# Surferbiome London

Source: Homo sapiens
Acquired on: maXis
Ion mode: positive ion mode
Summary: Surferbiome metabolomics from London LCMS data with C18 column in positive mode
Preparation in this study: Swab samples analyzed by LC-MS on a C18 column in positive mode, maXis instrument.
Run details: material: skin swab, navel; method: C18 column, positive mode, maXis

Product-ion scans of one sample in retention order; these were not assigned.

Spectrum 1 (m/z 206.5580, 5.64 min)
105.0338	100
121.1113	70
149.0577	53
150.0566	61
160.9926	57
165.0075	56
167.0977	82
185.0281	77
187.0915	91
195.0598	77

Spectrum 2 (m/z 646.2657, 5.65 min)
87.8720	26
109.0290	30
149.0611	55
150.0707	41
160.8286	25
315.1273	97
337.1068	100
365.1431	34
437.1821	28
644.4702	29

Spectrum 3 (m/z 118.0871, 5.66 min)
74.9347	11
101.9192	9
115.0291	9
118.0877	100

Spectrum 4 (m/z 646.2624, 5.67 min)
149.0608	100
150.0671	16
315.1253	45
316.1314	19
337.1060	84
353.1396	15
410.0506	14
582.2288	15
628.4447	13
644.4633	19

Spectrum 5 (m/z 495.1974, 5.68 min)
234.0819	33
242.0841	31
251.1272	28
282.1323	26
292.0274	31
337.1098	100
339.1053	33
351.1215	30
419.1758	26
475.1984	27

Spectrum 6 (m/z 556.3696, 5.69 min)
87.0453	84
229.9218	54
239.1303	51
239.7639	49
244.1143	51
313.7188	45
337.1125	46
359.0215	46
517.6731	45
556.3676	100

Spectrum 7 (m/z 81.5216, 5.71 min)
79.0190	100
79.1781	15

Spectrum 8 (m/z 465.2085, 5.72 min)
221.1541	57
269.9801	47
335.1051	49
365.1397	46
383.1544	75
419.1823	100
437.1790	72
442.1936	85
443.3083	47
460.2075	49

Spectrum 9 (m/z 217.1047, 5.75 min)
100.0772	34
105.0087	49
105.0327	43
174.0944	35
177.1662	39
178.0298	41
188.1259	36
195.0487	54
197.0134	33
217.1036	100

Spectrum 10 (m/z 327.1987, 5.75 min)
85.0660	44
127.9722	45
133.0842	48
149.0593	47
161.1362	40
171.0081	56
191.1454	41
242.0717	42
263.0340	45
327.2025	100

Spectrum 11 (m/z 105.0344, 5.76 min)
101.5282	31
105.0357	100

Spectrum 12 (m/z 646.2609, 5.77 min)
149.0600	58
189.1389	15
219.0337	18
293.1835	16
332.1511	24
333.1901	18
337.1046	100
338.0963	16
435.2174	16
616.0372	16

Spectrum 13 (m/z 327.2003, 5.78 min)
147.0957	24
150.0956	27
185.0280	33
221.0980	26
274.1888	26
309.1651	27
311.1817	28
324.1054	30
325.3951	29
327.1995	100

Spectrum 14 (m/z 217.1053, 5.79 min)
105.0362	94
123.0837	40
144.9841	41
157.8476	35
178.0591	40
180.1155	42
183.1034	40
195.0431	34
215.0276	41
217.1022	100

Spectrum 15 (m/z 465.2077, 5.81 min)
236.9954	42
296.1009	29
302.0102	27
365.1453	29
401.1730	32
419.1804	91
420.1728	43
422.1762	34
424.1800	43
442.1950	100

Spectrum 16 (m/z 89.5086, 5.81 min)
79.0167	69
87.0076	100

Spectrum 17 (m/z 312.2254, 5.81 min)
95.0511	10
97.0656	13
105.0350	18
149.0614	100
171.1147	12
209.1135	12
211.1595	11
276.2003	11
277.1261	12
285.0278	13

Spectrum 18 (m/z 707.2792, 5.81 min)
95.0492	26
171.0055	31
205.0771	27
210.8938	30
365.1357	100
366.1398	50
389.1858	32
397.0606	27
669.2305	26
705.5062	26

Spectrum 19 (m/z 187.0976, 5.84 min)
105.0373	100
145.1205	38
151.1079	44
163.0293	38
169.0887	52
187.0941	30

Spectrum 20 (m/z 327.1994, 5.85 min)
119.0853	24
141.1277	24
169.0330	24
171.1173	21
177.0869	23
185.8943	23
186.0271	22
199.0446	31
283.1181	21
327.1987	100

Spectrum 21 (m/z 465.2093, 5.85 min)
253.1505	32
294.0488	33
301.0299	35
339.9881	41
365.1416	72
383.1538	32
401.1617	48
419.1779	88
424.1802	38
442.1867	100

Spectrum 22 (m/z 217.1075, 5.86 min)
105.0342	100
161.0026	45
179.0049	47
185.0253	36
189.1418	42
195.0487	54
197.0122	40
198.0529	58
199.1033	41
199.1370	34

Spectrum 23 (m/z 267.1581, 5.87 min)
93.0750	27
98.9865	22
125.0633	15
168.1503	24
176.1544	15
193.0907	15
221.1926	17
249.1516	26
264.0119	19
267.1596	100

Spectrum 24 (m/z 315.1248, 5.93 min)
105.0350	20
105.0578	2
135.1124	2
137.0604	2
149.0612	100
150.0644	11
151.0641	4
233.0797	2
254.1450	2
281.1685	2

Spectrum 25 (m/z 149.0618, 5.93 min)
90.0244	5
105.0359	32
106.0368	13
107.0373	3
116.9669	3
119.8960	2
128.0196	4
135.1240	1
149.0616	100

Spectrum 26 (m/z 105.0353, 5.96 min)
104.0718	30
105.0333	100
105.0699	31

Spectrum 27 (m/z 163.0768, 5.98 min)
84.9579	21
105.0317	48
125.9831	29
131.0579	21
143.8231	11
143.9924	32
145.9503	25
151.0835	33
163.0776	100

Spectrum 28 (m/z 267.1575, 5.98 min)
169.0873	16
181.1788	13
202.1725	14
203.1516	12
215.0246	13
215.1500	24
249.1591	18
249.2250	15
251.2028	16
267.1583	100

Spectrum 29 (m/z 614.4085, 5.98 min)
285.0681	49
301.2196	70
335.1961	46
337.0988	100
340.2263	49
392.7390	51
577.1411	49
584.3411	69
589.3155	46
614.4064	75

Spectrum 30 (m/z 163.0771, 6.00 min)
99.0440	30
105.0340	100
105.0618	30
133.9733	25
163.0793	73
